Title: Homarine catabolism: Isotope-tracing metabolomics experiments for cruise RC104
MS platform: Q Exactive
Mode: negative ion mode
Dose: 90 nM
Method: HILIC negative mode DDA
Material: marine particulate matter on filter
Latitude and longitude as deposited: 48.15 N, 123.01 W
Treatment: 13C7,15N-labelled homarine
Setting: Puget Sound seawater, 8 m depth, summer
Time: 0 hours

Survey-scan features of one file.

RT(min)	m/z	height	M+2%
7.98	164.9703	2.1e4	-
7.98	212.1231	1.6e4	-
7.98	171.0191	1.3e4	-
8.01	121.0282	3.8e4	-
8.01	168.0143	2.1e4	-
8.01	146.9722	1.9e4	-
8.01	158.9553	1.3e4	-
8.01	211.7864	1.2e4	-
8.03	102.9874	4.6e4	-
8.03	133.0507	4.2e4	-
8.03	209.9683	1.8e4	-
8.03	106.9795	1.6e4	-
8.03	103.0387	1.2e4	-
8.06	170.9959	3.4e4	-
8.06	188.0919	2.4e4	-
8.06	79.9560	1.7e4	-
8.06	135.0346	1.4e4	-
8.08	134.8649	1.5e4	-
8.10	61.0166	8.1e4	-
8.10	62.9841	1.3e4	-
8.10	174.0664	1.2e4	-
8.12	96.9761	7.9e4	-
8.12	211.9113	3.2e4	-
8.12	212.2364	2.8e4	-
8.12	139.0154	2.8e4	-
8.12	138.0297	1.7e4	-
8.12	125.8990	1.5e4	-
8.12	264.9277	1.3e4	-
8.12	107.0489	1.1e4	-
8.12	292.1916	1.1e4	-
8.14	162.0411	2.0e4	-
8.14	191.0188	1.9e4	-
8.16	131.0350	6.0e4	-
8.16	141.9652	2.6e4	-
8.16	61.0364	2.2e4	-
8.16	61.0041	1.3e4	-
8.19	61.1150	8.0e4	-
8.19	211.2792	4.6e4	-
8.19	267.0734	1.3e4	-
8.21	216.0882	1.5e4	-
8.23	172.0618	2.4e4	-
8.23	212.1231	1.4e4	-
8.26	123.0551	9.0e4	-
8.26	134.0348	8.6e4	-
8.26	133.0507	8.0e4	-
8.26	121.0507	7.8e4	-
8.26	68.0128	7.8e4	-
8.26	131.0350	7.8e4	-
8.26	124.0504	7.5e4	-
8.26	148.0505	7.4e4	-
8.26	130.0398	7.3e4	-
8.26	136.0504	7.0e4	-
8.26	110.0347	6.9e4	-
8.26	157.0509	6.7e4	-
8.26	159.0665	6.6e4	-
8.26	163.0615	6.5e4	-
8.26	150.0662	6.4e4	-
8.26	122.0347	6.3e4	-
8.26	118.0398	5.8e4	-
8.26	138.0661	5.6e4	-
8.26	171.0666	5.2e4	-
8.26	147.0665	4.7e4	-
8.26	95.0237	4.6e4	-
8.26	162.0662	4.3e4	-
8.26	186.0776	4.2e4	-
8.26	96.0553	3.9e4	-
8.26	66.0084	3.8e4	-
8.26	121.0395	3.6e4	-
8.26	189.0773	3.5e4	-
8.26	93.0081	3.5e4	-
8.26	175.0616	3.4e4	-
8.26	114.0184	3.4e4	-
8.26	144.0555	3.3e4	-
8.26	90.0084	3.2e4	-
8.26	146.0712	3.2e4	-
8.26	108.0554	3.2e4	-
8.26	116.0241	3.0e4	-
8.26	100.0390	2.9e4	-
8.26	149.0458	2.7e4	-
8.26	108.0190	2.7e4	-
8.26	134.0712	2.4e4	-
8.26	198.0778	2.3e4	-
8.26	184.0620	2.3e4	-
8.26	152.0454	2.2e4	-
8.26	120.0190	2.1e4	-
8.26	164.0455	2.0e4	-
8.26	146.0349	2.0e4	-
8.26	119.0238	2.0e4	-
8.26	135.0552	1.9e4	-
8.26	127.0501	1.8e4	-
8.26	119.0602	1.8e4	-
8.26	161.0459	1.8e4	-
8.26	173.0460	1.7e4	-
8.26	133.0395	1.7e4	-
8.26	185.0825	1.6e4	-
8.26	203.0929	1.5e4	-
8.26	190.0724	1.5e4	-
8.26	164.0818	1.5e4	-
8.26	89.0132	1.3e4	-
8.26	140.0454	1.3e4	-
8.26	165.0771	1.3e4	-
8.26	240.9458	1.2e4	-
8.28	180.9572	7.7e4	-
8.28	121.0282	3.1e4	-
8.28	173.0823	2.3e4	-
8.28	137.9854	2.1e4	-
8.28	202.0726	2.0e4	-
8.28	161.0823	1.9e4	-
8.28	222.9142	1.5e4	-
8.28	166.0611	1.3e4	-
8.28	151.0502	1.3e4	-
8.28	122.9745	1.1e4	-
8.30	148.1120	5.0e4	-
8.30	156.9421	4.0e4	-
8.32	116.0340	1.4e4	-
8.34	73.0282	4.2e4	-
8.34	235.9531	2.2e4	-
8.34	94.0285	1.5e4	-
8.34	188.9534	1.5e4	-
8.37	61.1149	8.3e4	-
8.37	182.9547	1.8e4	-
8.37	119.0337	1.6e4	-
8.37	184.0065	1.5e4	-
8.39	172.9569	7.4e4	-
8.39	106.9424	6.9e4	-
8.39	80.9638	6.9e4	-
8.39	132.8667	4.3e4	-
8.39	154.9463	2.8e4	-
8.39	134.8637	2.7e4	-
8.39	90.9322	2.3e4	-
8.39	187.0617	2.0e4	-
8.39	159.8858	1.6e4	-
8.39	160.0618	1.6e4	-
8.39	136.8619	1.5e4	-
8.39	94.9628	1.3e4	-
8.39	203.0818	1.3e4	-
8.39	110.0234	1.2e4	-
8.41	133.0508	7.4e4	-
8.41	130.0398	4.8e4	-
8.41	159.0665	3.6e4	-
8.41	154.0499	2.6e4	-
8.41	304.9202	1.2e4	-
8.43	145.0508	8.9e4	-
8.43	112.9843	1.5e4	-
8.43	137.0426	1.4e4	-
8.43	200.9529	1.2e4	-
8.45	156.9384	2.2e4	-
8.45	98.9325	1.6e4	-
8.45	173.9767	1.5e4	-
8.45	201.1123	1.4e4	-
8.45	134.8649	1.4e4	-
8.45	280.9052	1.3e4	-
8.48	238.9481	3.5e4	-
8.48	268.0708	2.1e4	-
8.48	194.0300	1.5e4	-
8.48	160.9532	1.3e4	-
8.48	130.0498	1.1e4	-
8.50	94.9917	1.7e4	-
8.50	191.9747	1.5e4	-
8.50	222.9106	1.2e4	-
8.52	114.9004	2.2e4	-
8.52	174.9735	2.1e4	-
8.52	192.9717	2.1e4	-
8.55	102.0547	9.3e4	-
8.55	172.9759	6.0e4	-
8.55	61.0165	5.8e4	-
8.55	146.0447	1.7e4	-
8.57	61.1150	7.0e4	-
8.57	190.9741	4.1e4	-
8.57	134.9594	4.0e4	-
8.57	198.9553	2.6e4	-
8.57	256.9463	2.5e4	-
8.57	159.0665	2.4e4	-
8.57	206.9518	1.6e4	-
8.59	148.9607	6.4e4	-
8.59	137.0345	4.3e4	-
8.61	91.0207	5.5e4	-
8.61	212.1311	3.8e4	-
8.61	131.0351	2.7e4	-
8.61	178.8144	2.6e4	-
8.61	96.9343	2.4e4	-
8.63	160.8483	2.2e4	-
8.63	93.0445	1.2e4	-
8.63	199.9561	1.2e4	-
8.65	176.0919	2.8e4	-
8.65	155.9993	1.9e4	-
8.67	163.8955	8.2e4	-
8.67	103.9189	1.2e4	-
8.69	142.9620	2.3e4	-
8.69	242.0778	2.1e4	-
8.69	107.0489	1.4e4	-
8.69	127.0501	1.2e4	-
8.72	145.0508	9.2e4	-
8.72	254.8817	2.6e4	-
8.72	135.0665	1.5e4	-
8.74	90.0084	3.2e4	-
8.76	252.8837	4.1e4	-
8.76	160.0969	1.5e4	-
8.76	277.7577	1.4e4	-
8.76	123.6575	1.4e4	-
8.79	167.8506	3.3e4	-
8.79	133.0395	2.2e4	-
8.79	110.0428	2.0e4	-
8.79	227.2010	1.4e4	-
8.79	135.0552	1.3e4	-
8.79	187.0617	1.2e4	-
8.80	61.9980	4.4e4	-
8.80	144.9203	2.3e4	-
8.82	356.8750	5.0e4	-
8.82	330.8846	3.3e4	-
8.82	245.8076	2.9e4	-
8.82	198.8243	2.9e4	-
8.82	202.8199	2.5e4	-
8.82	241.7671	2.5e4	-
8.82	78.9045	2.3e4	-
8.82	258.8131	2.0e4	-
8.84	160.8420	8.9e4	-
8.84	373.6063	7.9e4	-
8.84	212.8743	6.8e4	-
8.84	218.8953	5.7e4	-
8.84	300.6845	5.4e4	-
8.84	470.8617	3.3e4	-
8.84	181.8413	2.6e4	-
8.84	245.7630	2.4e4	-
8.84	235.9297	1.8e4	-
8.84	172.0619	1.8e4	-
8.84	101.0343	1.8e4	-
8.84	120.9081	1.5e4	-
8.86	457.8665	7.6e4	-
8.86	211.2789	6.4e4	-
8.86	459.8647	6.2e4	-
8.86	61.0155	5.9e4	-
8.86	307.6771	4.9e4	-
8.86	200.8222	4.1e4	-
8.86	207.8982	4.0e4	-
8.86	61.0141	3.3e4	-
8.86	231.9337	2.3e4	-
8.86	304.7288	2.1e4	-
8.88	375.6044	9.1e4	-
8.88	205.9001	7.2e4	-
8.88	377.6023	6.2e4	-
8.88	260.7403	5.3e4	-
8.88	233.9316	3.9e4	-
8.88	101.0231	1.8e4	-
8.88	371.6086	1.7e4	-
8.88	90.0084	1.1e4	-
8.90	455.8686	5.3e4	-
8.90	203.9021	5.2e4	-
8.90	298.6867	5.2e4	-
8.90	158.8440	5.1e4	-
8.90	332.8825	2.1e4	-
8.90	345.8780	2.0e4	-
8.90	61.0034	1.9e4	-
8.90	260.8109	1.5e4	-
8.92	389.6682	7.0e4	-
8.92	179.8433	2.7e4	-
8.92	118.0034	2.4e4	-
8.92	379.6003	1.9e4	-
8.92	247.8056	1.8e4	-
8.92	343.8799	1.8e4	-
8.92	171.1381	1.5e4	-
8.95	391.6662	7.6e4	-
8.95	358.8730	5.0e4	-
8.95	243.7651	4.0e4	-
8.95	212.1316	3.9e4	-
8.95	216.8974	3.3e4	-
8.95	108.0552	3.2e4	-
8.95	80.8772	2.5e4	-
8.95	283.6310	2.2e4	-
8.95	78.8807	1.8e4	-
8.95	173.0823	1.5e4	-
8.97	61.0358	3.7e4	-
8.97	63.9994	3.4e4	-
8.97	240.8150	2.3e4	-
8.97	123.7031	1.4e4	-
8.99	144.0556	1.6e4	-
8.99	119.0238	1.5e4	-
8.99	295.6887	1.2e4	-
9.01	211.9117	3.3e4	-
9.01	61.0364	2.9e4	-
9.01	360.8711	1.9e4	-
9.01	76.9867	1.6e4	-
9.01	123.6801	1.5e4	-
9.03	146.0964	2.1e4	-
9.03	112.9843	1.6e4	-
9.03	127.0501	1.3e4	-
9.05	212.0164	4.3e4	-
9.05	99.9245	1.7e4	-
9.05	300.8039	1.5e4	-
9.07	208.1098	4.5e4	-
9.07	121.0282	3.7e4	-
9.07	220.8933	3.3e4	-
9.07	133.0314	2.7e4	-
9.09	63.9912	1.7e4	-
9.11	136.9082	4.5e4	-
9.11	236.8899	2.1e4	-
9.11	354.8771	1.8e4	-
9.11	234.8920	1.7e4	-
9.11	143.9145	1.2e4	-
9.14	306.6778	9.1e4	-
9.14	180.9572	2.7e4	-
9.14	80.9289	2.2e4	-
9.14	100.9448	1.4e4	-
9.14	152.8859	1.3e4	-
9.16	138.9062	4.3e4	-
9.16	141.0658	2.0e4	-
9.16	178.8990	1.6e4	-
9.18	169.8486	4.8e4	-
9.18	61.0361	4.3e4	-
9.18	141.9652	1.6e4	-
9.20	211.2790	5.7e4	-
9.20	108.0554	3.8e4	-
9.20	189.0773	2.7e4	-
9.20	61.0064	1.9e4	-
9.20	80.7278	1.8e4	-
9.20	81.1038	1.6e4	-
9.20	119.0602	1.5e4	-
9.22	116.0704	6.0e4	-
9.22	308.6758	4.1e4	-
9.22	387.6704	2.7e4	-
9.22	379.6003	1.6e4	-
9.22	160.9533	1.5e4	-
9.24	212.1323	3.6e4	-
9.24	206.1623	2.1e4	-
9.24	176.9010	1.6e4	-
9.26	131.0351	7.5e4	-
9.26	226.7603	5.0e4	-
9.26	157.0509	4.9e4	-
9.26	196.8970	3.9e4	-
9.26	160.0506	2.3e4	-
9.26	96.9343	2.3e4	-
9.26	228.0695	2.0e4	-
9.26	127.0501	1.7e4	-
9.26	164.0819	1.5e4	-
9.28	159.0666	4.5e4	-
9.28	96.9104	3.3e4	-
9.28	393.6640	3.0e4	-
9.28	146.0237	2.6e4	-
9.28	173.0460	2.2e4	-
9.28	198.9554	1.7e4	-
9.28	212.1230	1.5e4	-
9.28	115.0500	1.4e4	-
9.28	162.0775	1.3e4	-
9.30	96.9835	2.3e4	-
9.30	80.9021	2.0e4	-
9.32	172.9759	3.6e4	-
9.32	168.0492	1.8e4	-
9.32	336.3274	1.2e4	-
9.35	133.0508	9.3e4	-
9.35	95.0238	8.8e4	-
9.35	99.0187	8.8e4	-
9.35	159.0667	8.5e4	-
9.35	66.0084	6.7e4	-
9.35	147.0665	6.6e4	-
9.35	65.9972	6.3e4	-
9.35	97.0394	6.3e4	-
9.35	162.0663	5.7e4	-
9.35	138.0661	5.4e4	-
9.35	133.9839	5.2e4	-
9.35	134.0712	5.0e4	-
9.35	108.0190	4.8e4	-
9.35	96.0554	4.6e4	-
9.35	149.0458	4.0e4	-
9.35	113.0344	4.0e4	-
9.35	212.0179	3.6e4	-
9.35	76.0027	3.0e4	-
9.35	202.0727	3.0e4	-
9.35	96.0078	2.9e4	-
9.35	190.0726	2.7e4	-
9.35	61.0029	2.5e4	-
9.35	160.0619	2.2e4	-
9.35	67.0288	2.0e4	-
9.35	104.0241	1.8e4	-
9.35	95.0601	1.6e4	-
9.36	194.8992	3.9e4	-
9.36	94.9917	1.6e4	-
9.36	78.9047	1.4e4	-
9.36	101.0231	1.2e4	-
9.38	302.6825	9.0e4	-
9.38	61.0256	3.0e4	-
9.38	165.0183	2.9e4	-
9.38	90.9322	2.2e4	-
9.38	61.0044	1.5e4	-
9.40	121.0282	2.8e4	-
9.40	153.0658	2.4e4	-
9.40	61.0191	2.3e4	-
9.40	206.9517	1.3e4	-
9.40	143.9145	1.3e4	-
9.42	134.9807	5.5e4	-
9.42	300.6845	3.9e4	-
9.42	151.0601	3.2e4	-
9.42	80.9289	2.1e4	-
9.42	201.1124	1.6e4	-
9.42	81.1038	1.4e4	-
9.42	142.9620	1.3e4	-
9.44	88.0391	6.8e4	-
9.47	190.9741	3.6e4	-
9.47	121.0395	3.5e4	-
9.47	239.1397	2.1e4	-
9.47	138.0297	2.0e4	-
